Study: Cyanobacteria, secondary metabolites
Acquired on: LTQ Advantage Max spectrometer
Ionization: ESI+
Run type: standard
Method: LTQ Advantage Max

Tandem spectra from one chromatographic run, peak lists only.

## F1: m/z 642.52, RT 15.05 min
    295.231|16%
    375.172|6%
    380.221|21%
    381.414|9%
    388.135|18%
    389.191|5%
    410.244|70%
    411.279|18%
    415.305|6%
    438.273|9%
    470.147|8%
    501.324|100%
    502.451|35%
    528.716|4%
    536.083|5%
    557.355|50%
    558.444|18%
    607.517|8%
    610.144|5%
    611.378|13%
    624.166|8%
    625.301|4%

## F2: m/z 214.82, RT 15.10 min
    76.937|13%
    80.915|12%
    82.997|17%
    95.087|34%
    98.025|4%
    109.073|14%
    123.059|11%
    132.996|15%
    135.069|8%
    139.107|7%
    145.177|11%
    158.029|44%
    159.031|100%
    159.994|6%
    171.207|25%
    173.021|38%
    176.916|4%
    180.882|32%
    184.026|18%
    184.936|16%
    187.117|11%
    191.172|7%
    193.203|17%
    196.192|22%
    196.997|37%
    203.906|5%
    209.256|12%
    212.820|6%

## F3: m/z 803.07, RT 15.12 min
    377.348|63%
    380.143|9%
    449.205|52%
    451.422|8%
    455.361|21%
    464.445|12%
    467.355|78%
    473.338|59%
    475.361|11%
    491.397|100%
    498.076|8%
    565.588|8%
    588.371|8%
    603.751|10%
    605.481|12%
    689.117|9%
    729.306|17%
    730.291|9%
    741.458|11%
    743.448|9%
    757.860|17%
    764.311|8%
    766.651|20%
    767.529|18%
    770.254|15%
    771.369|16%
    784.346|56%
    785.519|55%

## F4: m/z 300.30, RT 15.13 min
    100.022|49%
    111.961|4%
    114.075|30%
    141.874|9%
    171.991|5%
    184.090|9%
    187.184|37%
    204.177|5%
    246.208|100%
    264.198|79%
    282.216|16%

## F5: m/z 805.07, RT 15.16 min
    467.481|9%
    468.535|6%
    474.532|7%
    476.214|7%
    491.148|8%
    492.275|13%
    537.409|12%
    540.161|11%
    570.946|6%
    572.049|8%
    654.267|9%
    672.220|11%
    690.306|8%
    704.235|11%
    715.544|30%
    721.377|6%
    722.161|28%
    736.110|11%
    743.460|9%
    753.740|25%
    754.360|27%
    759.547|7%
    761.460|32%
    767.869|14%
    768.710|7%
    771.652|7%
    785.986|100%
    787.482|23%

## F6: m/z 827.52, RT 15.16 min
    789.535|78%
    790.501|100%
    791.488|27%

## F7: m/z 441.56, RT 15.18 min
    229.916|6%
    275.114|4%
    277.052|8%
    281.261|8%
    284.747|7%
    295.266|4%
    310.016|4%
    312.759|9%
    355.255|4%
    368.037|28%
    380.905|6%
    381.662|9%
    390.088|5%
    391.328|8%
    395.090|11%
    395.825|6%
    396.482|5%
    397.317|18%
    403.303|7%
    405.247|66%
    406.397|6%
    409.147|14%
    410.363|5%
    411.278|7%
    419.302|9%
    423.096|100%
    424.104|16%
    424.824|8%

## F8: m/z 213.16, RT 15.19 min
    97.028|20%
    98.984|8%
    149.047|37%
    166.810|7%
    177.103|17%
    195.009|100%
    202.788|4%

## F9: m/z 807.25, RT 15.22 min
    452.392|17%
    470.241|12%
    476.376|21%
    523.329|14%
    537.495|10%
    538.504|15%
    539.441|100%
    555.592|12%
    619.993|9%
    667.496|14%
    679.108|24%
    679.715|51%
    692.242|15%
    693.497|25%
    705.767|15%
    717.434|19%
    723.598|12%
    744.305|12%
    747.689|14%
    756.178|28%
    763.479|60%
    770.854|13%
    771.566|12%
    774.405|24%
    775.347|22%
    787.314|11%
    788.272|68%
    789.478|31%

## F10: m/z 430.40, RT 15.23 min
    291.326|12%
    302.282|4%
    317.244|9%
    360.257|8%
    386.272|100%
    394.286|10%
    399.717|6%
    412.196|40%
    413.228|8%

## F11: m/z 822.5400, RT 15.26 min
    295.918|6%
    493.453|14%
    494.513|5%
    510.866|5%
    511.510|28%
    521.324|4%
    537.487|6%
    538.450|9%
    539.365|5%
    580.171|7%
    590.369|4%
    608.446|5%
    676.911|5%
    708.426|6%
    714.802|6%
    759.483|4%
    760.451|20%
    761.427|7%
    762.428|6%
    772.956|5%
    777.557|6%
    778.198|4%
    786.341|77%
    791.452|6%
    803.617|23%
    804.222|100%
    805.251|31%

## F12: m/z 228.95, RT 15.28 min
    68.998|5%
    81.016|7%
    90.989|25%
    96.066|9%
    97.955|7%
    100.988|5%
    101.887|5%
    104.855|11%
    107.033|6%
    108.034|39%
    116.995|6%
    122.963|44%
    131.102|12%
    136.847|5%
    145.058|5%
    151.063|100%
    157.082|13%
    159.089|13%
    160.847|5%
    170.892|13%
    172.987|14%
    178.133|6%
    179.195|46%
    183.060|5%
    187.052|23%
    194.243|5%
    197.188|23%
    225.814|5%

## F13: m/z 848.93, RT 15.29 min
    421.154|7%
    432.335|8%
    477.682|9%
    493.360|13%
    529.367|8%
    534.738|9%
    566.133|14%
    582.343|8%
    583.379|11%
    622.445|7%
    665.342|10%
    679.289|7%
    704.432|9%
    730.294|9%
    734.691|7%
    758.495|9%
    766.609|9%
    778.264|24%
    788.709|7%
    789.565|9%
    798.151|23%
    810.339|20%
    812.290|11%
    813.442|8%
    816.494|7%
    828.109|12%
    830.147|100%
    831.608|15%

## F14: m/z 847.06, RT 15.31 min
    383.280|14%
    431.488|13%
    445.340|29%
    469.702|14%
    472.430|16%
    506.994|20%
    511.559|18%
    522.193|30%
    525.043|16%
    581.303|15%
    594.667|13%
    605.510|17%
    613.141|16%
    619.779|22%
    649.334|22%
    668.440|15%
    673.483|15%
    717.568|13%
    722.312|16%
    782.818|20%
    787.034|46%
    802.984|13%
    809.440|40%
    810.618|21%
    811.714|33%
    814.332|25%
    828.447|100%
    829.298|47%

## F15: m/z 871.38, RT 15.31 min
    789.428|100%
    790.446|96%
    791.553|10%

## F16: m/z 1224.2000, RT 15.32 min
    773.357|7%
    785.872|6%
    786.538|53%
    804.443|25%
    805.366|24%
    806.475|4%
    822.211|9%
    823.139|7%
    841.324|100%
    842.294|22%
    843.284|8%
    877.218|35%
    878.123|10%
    878.911|5%

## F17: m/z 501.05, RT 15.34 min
    273.230|67%
    274.310|5%
    289.211|17%
    289.980|10%
    305.012|5%
    307.026|4%
    406.403|4%
    429.181|5%
    445.510|4%
    449.312|7%
    453.936|4%
    454.884|5%
    464.251|10%
    465.427|7%
    468.243|12%
    469.211|20%
    480.544|8%
    481.218|100%
    482.393|15%
    483.281|8%

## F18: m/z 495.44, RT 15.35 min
    251.987|6%
    267.125|6%
    283.739|60%
    294.765|4%
    295.794|7%
    298.140|5%
    299.183|10%
    300.336|20%
    301.192|32%
    302.262|100%
    463.110|71%

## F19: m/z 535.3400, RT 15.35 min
    280.272|16%
    289.155|18%
    307.217|85%
    324.220|21%
    335.273|20%
    347.159|15%
    364.075|39%
    365.080|29%
    375.265|20%
    403.415|21%
    413.654|18%
    421.225|35%
    437.067|10%
    451.414|20%
    462.315|23%
    475.170|22%
    481.474|12%
    485.854|17%
    489.253|11%
    492.218|13%
    499.127|31%
    500.291|18%
    503.466|24%
    504.439|10%
    517.193|100%
    518.389|67%
    519.331|14%
    526.968|13%

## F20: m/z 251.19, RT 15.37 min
    94.944|51%
    104.960|16%
    109.142|29%
    118.872|9%
    135.146|14%
    140.962|21%
    166.989|19%
    174.795|23%
    177.163|34%
    181.162|26%
    186.778|41%
    188.798|15%
    193.074|14%
    195.138|21%
    203.050|29%
    204.787|18%
    207.246|10%
    209.115|63%
    210.150|11%
    215.019|77%
    217.192|9%
    219.035|14%
    224.151|17%
    230.838|16%
    232.980|100%
    235.880|42%
    241.810|15%
    242.945|13%

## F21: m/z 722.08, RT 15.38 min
    337.055|35%
    339.365|42%
    341.213|25%
    352.824|54%
    381.337|24%
    383.111|55%
    437.071|20%
    471.278|38%
    479.417|21%
    493.289|63%
    494.120|28%
    495.259|22%
    496.661|21%
    548.657|21%
    557.616|23%
    572.540|23%
    585.162|33%
    658.527|28%
    678.314|21%
    682.255|25%
    685.303|57%
    686.173|83%
    687.167|26%
    689.373|27%
    690.393|28%
    702.803|40%
    703.779|100%
    704.505|48%

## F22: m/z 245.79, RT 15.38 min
    95.100|20%
    133.036|12%
    143.144|20%
    146.984|43%
    148.071|22%
    156.937|6%
    161.162|46%
    170.797|5%
    174.139|5%
    174.945|30%
    175.849|11%
    184.186|35%
    186.190|7%
    187.075|10%
    199.195|10%
    203.133|10%
    204.253|100%
    217.132|15%
    226.961|18%
    228.091|11%

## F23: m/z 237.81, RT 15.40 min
    88.120|7%
    98.095|7%
    109.069|22%
    111.849|19%
    125.064|11%
    128.897|16%
    133.996|6%
    135.044|6%
    145.050|29%
    154.199|100%
    168.138|44%
    174.086|13%
    178.135|42%
    179.181|62%
    187.158|6%
    192.969|37%
    196.135|52%
    205.003|10%
    208.264|92%
    209.058|42%
    223.098|11%
    232.126|31%

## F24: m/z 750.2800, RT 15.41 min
    425.369|9%
    507.250|6%
    522.244|6%
    541.398|5%
    671.361|100%
    686.607|6%
    689.521|14%
    690.690|4%
    691.494|9%
    712.566|6%
    713.329|5%
    714.401|8%
    717.430|4%
    718.567|5%
    719.435|7%
    731.265|18%
    732.294|18%
    733.408|5%

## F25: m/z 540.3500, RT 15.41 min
    275.142|21%
    339.240|17%
    343.205|6%
    355.128|50%
    356.250|4%
    365.100|5%
    383.131|100%
    384.234|9%
    408.368|9%
    426.394|7%
    460.402|26%
    461.372|4%
    522.252|38%
    523.303|6%

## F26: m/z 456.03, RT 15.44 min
    175.953|10%
    212.929|11%
    226.122|8%
    228.289|9%
    267.277|11%
    272.240|10%
    285.063|12%
    287.085|12%
    289.292|16%
    304.829|9%
    312.377|7%
    339.213|7%
    359.272|11%
    364.264|15%
    367.092|17%
    375.874|8%
    381.856|12%
    393.396|9%
    395.214|34%
    396.205|64%
    410.495|7%
    411.393|54%
    412.337|16%
    417.441|21%
    420.343|22%
    423.363|100%
    437.192|51%
    438.344|35%

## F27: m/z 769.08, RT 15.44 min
    327.225|15%
    393.281|24%
    394.256|7%
    403.407|7%
    517.386|51%
    518.406|100%
    519.372|14%
    537.125|13%
    541.212|11%
    573.242|7%
    600.405|7%
    605.078|16%
    622.958|10%
    637.245|15%
    669.025|8%
    672.476|10%
    687.142|21%
    688.559|14%
    701.009|16%
    709.406|13%
    710.425|7%
    719.141|23%
    730.510|15%
    732.430|16%
    733.410|20%
    737.195|9%
    750.385|26%
    751.198|94%

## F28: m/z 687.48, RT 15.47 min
    281.174|5%
    302.168|27%
    303.209|5%
    315.230|11%
    401.283|7%
    412.257|6%
    426.368|8%
    463.229|28%
    464.298|8%
    516.373|5%
    523.378|100%
    524.372|34%
    543.584|4%
    544.308|22%
    545.255|7%
    561.420|6%

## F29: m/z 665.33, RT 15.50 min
    261.872|10%
    423.087|48%
    433.216|9%
    441.082|13%
    461.274|5%
    522.154|100%
    540.221|10%
    621.203|35%
    622.223|8%
    646.871|5%

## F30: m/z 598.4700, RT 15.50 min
    275.156|21%
    339.173|23%
    340.301|5%
    355.163|40%
    356.308|8%
    365.137|6%
    383.141|78%
    384.176|11%
    401.199|10%
    500.339|5%
    518.372|32%
    519.418|8%
    580.322|100%
    581.375|28%

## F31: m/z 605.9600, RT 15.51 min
    255.137|5%
    351.133|13%
    377.161|16%
    378.228|4%
    379.274|8%
    402.127|100%
    587.463|8%
    588.437|4%

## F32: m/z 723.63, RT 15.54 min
    331.388|19%
    369.422|28%
    458.088|28%
    473.368|81%
    493.372|29%
    494.437|31%
    495.366|44%
    496.220|21%
    545.156|19%
    549.465|23%
    551.644|42%
    559.490|20%
    583.624|60%
    587.471|31%
    595.066|41%
    635.273|29%
    660.958|35%
    663.419|40%
    664.418|67%
    677.257|41%
    679.817|38%
    685.244|26%
    687.372|50%
    688.255|34%
    692.258|19%
    704.714|96%
    705.410|100%
    706.105|25%

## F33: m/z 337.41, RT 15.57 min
    126.985|100%
    128.950|29%
    319.215|16%

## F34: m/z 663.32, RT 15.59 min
    226.161|5%
    281.159|32%
    282.249|5%
    335.234|14%
    432.185|100%
    433.335|26%
    435.294|9%
    448.251|7%
    460.329|60%
    461.316|13%
    504.307|46%
    505.436|13%
    561.306|5%
    604.856|5%
    619.215|62%
    620.176|26%
    645.358|5%

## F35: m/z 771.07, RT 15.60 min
    313.255|5%
    370.247|9%
    454.307|6%
    493.315|100%
    509.270|4%
    565.456|48%
    583.398|10%
    752.167|15%

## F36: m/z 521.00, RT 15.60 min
    213.145|15%
    225.010|12%
    242.066|14%
    284.340|15%
    292.172|17%
    293.271|44%
    311.085|14%
    329.245|21%
    340.192|12%
    351.333|19%
    380.368|12%
    388.111|14%
    389.292|14%
    442.886|15%
    448.697|12%
    454.732|12%
    462.164|19%
    476.106|20%
    477.290|18%
    483.423|22%
    484.347|22%
    485.350|27%
    487.969|63%
    489.244|59%
    490.300|23%
    493.377|14%
    502.213|100%
    503.345|79%

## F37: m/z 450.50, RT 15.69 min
    248.176|9%
    362.282|8%
    390.235|6%
    406.265|41%
    407.336|5%
    420.295|100%
    421.305|29%
    432.193|8%

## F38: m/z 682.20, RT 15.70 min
    352.819|20%
    357.275|21%
    390.036|21%
    404.966|17%
    426.049|33%
    428.328|23%
    440.451|20%
    453.228|55%
    454.526|33%
    466.446|27%
    478.455|31%
    525.383|17%
    538.170|46%
    542.160|100%
    565.581|40%
    583.336|21%
    610.605|26%
    621.433|22%
    622.512|21%
    623.527|18%
    625.190|17%
    637.524|17%
    639.722|21%
    645.237|17%
    646.343|45%
    663.266|78%
    664.366|35%
    665.470|20%

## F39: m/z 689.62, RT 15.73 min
    281.155|5%
    302.142|19%
    303.160|19%
    304.294|7%
    315.236|8%
    316.169|9%
    401.274|5%
    402.347|6%
    412.322|5%
    413.293|5%
    426.307|4%
    427.269|9%
    428.315|6%
    463.163|14%
    464.237|30%
    465.277|20%
    517.296|6%
    523.486|34%
    524.440|100%
    525.362|85%
    526.384|9%
    544.320|10%
    545.278|26%
    546.294|15%
    562.399|5%
    563.337|7%
    671.503|5%

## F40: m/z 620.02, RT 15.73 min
    250.973|9%
    255.213|38%
    352.334|28%
    368.106|9%
    371.024|10%
    387.477|9%
    389.280|13%
    391.176|100%
    392.369|23%
    405.192|12%
    416.163|98%
    449.188|16%
    453.364|11%
    476.692|12%
    477.455|17%
    535.203|10%
    559.318|16%
    561.426|20%
    574.440|9%
    576.466|9%
    583.277|24%
    583.985|18%
    587.172|11%
    588.518|11%
    598.961|9%
    601.212|83%
    602.140|25%
    603.052|18%

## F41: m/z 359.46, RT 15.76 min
    155.053|11%
    165.193|5%
    171.053|4%
    185.207|69%
    188.113|6%
    206.983|12%
    221.201|5%
    238.245|4%
    255.035|8%
    257.229|6%
    281.121|6%
    283.712|9%
    291.241|7%
    296.343|13%
    301.237|11%
    303.309|24%
    312.030|9%
    315.182|4%
    327.219|6%
    330.216|10%
    331.193|10%
    336.129|28%
    336.965|11%
    340.700|18%
    341.398|100%
    342.347|5%
    349.788|12%
    355.264|8%

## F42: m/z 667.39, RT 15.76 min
    261.908|11%
    262.987|9%
    423.075|33%
    424.104|57%
    425.192|31%
    441.019|8%
    442.094|18%
    443.214|10%
    522.141|32%
    523.144|100%
    524.160|90%
    540.438|4%
    541.174|12%
    542.342|10%
    583.318|5%
    631.332|4%
    648.236|6%
    649.370|8%

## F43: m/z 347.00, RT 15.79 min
    134.069|13%
    145.968|15%
    153.177|13%
    161.160|27%
    177.093|15%
    179.845|25%
    201.114|13%
    239.212|13%
    249.232|16%
    266.720|44%
    271.228|14%
    276.164|46%
    287.232|88%
    288.160|11%
    291.053|11%
    294.874|12%
    300.866|14%
    303.350|48%
    315.215|100%
    315.895|22%
    317.301|36%
    328.262|59%
    329.103|38%
    330.389|43%
    332.044|13%
    333.008|15%
    336.977|16%
    337.975|15%

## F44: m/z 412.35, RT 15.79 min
    164.087|8%
    177.091|7%
    182.149|61%
    200.203|5%
    340.340|7%
    358.279|32%
    376.325|31%
    394.228|100%

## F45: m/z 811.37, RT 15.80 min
    359.137|4%
    377.252|24%
    457.252|23%
    475.276|100%
    779.432|4%
    793.388|4%

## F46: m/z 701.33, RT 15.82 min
    643.182|8%
    655.350|7%
    663.227|75%
    664.333|48%
    665.219|100%
    666.339|24%

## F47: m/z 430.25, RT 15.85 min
    162.977|5%
    198.223|14%
    270.305|14%
    370.163|19%
    374.329|6%
    382.247|11%
    394.182|25%
    400.155|8%
    411.686|25%
    412.351|100%

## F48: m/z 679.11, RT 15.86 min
    198.104|4%
    215.187|8%
    238.975|4%
    377.285|5%
    386.177|5%
    403.000|17%
    404.008|8%
    405.057|16%
    435.007|7%
    437.083|5%
    438.971|16%
    440.047|24%
    440.971|53%
    450.226|7%
    452.923|10%
    463.960|5%
    464.961|20%
    540.202|4%
    564.081|4%
    621.060|100%
    622.128|17%
    641.053|47%
    642.107|34%
    643.060|63%
    660.441|11%
    661.273|15%

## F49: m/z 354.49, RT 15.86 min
    103.011|31%
    173.961|13%
    174.832|100%
    290.849|10%
    336.044|24%
    336.957|30%

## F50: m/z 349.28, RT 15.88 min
    179.080|7%
    191.164|6%
    193.094|16%
    209.160|7%
    249.122|4%
    250.961|5%
    261.139|5%
    317.129|100%
    331.261|39%

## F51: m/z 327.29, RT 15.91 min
    105.060|5%
    161.066|12%
    174.084|4%
    182.946|7%
    229.120|8%
    235.939|6%
    241.003|6%
    242.178|5%
    243.108|5%
    250.961|29%
    261.740|6%
    267.058|17%
    268.701|26%
    269.905|100%
    270.757|26%
    277.214|10%
    278.165|43%
    279.257|24%
    282.943|7%
    290.903|10%
    292.294|5%
    295.194|18%
    306.825|10%
    309.176|18%
    311.283|7%
    312.256|8%
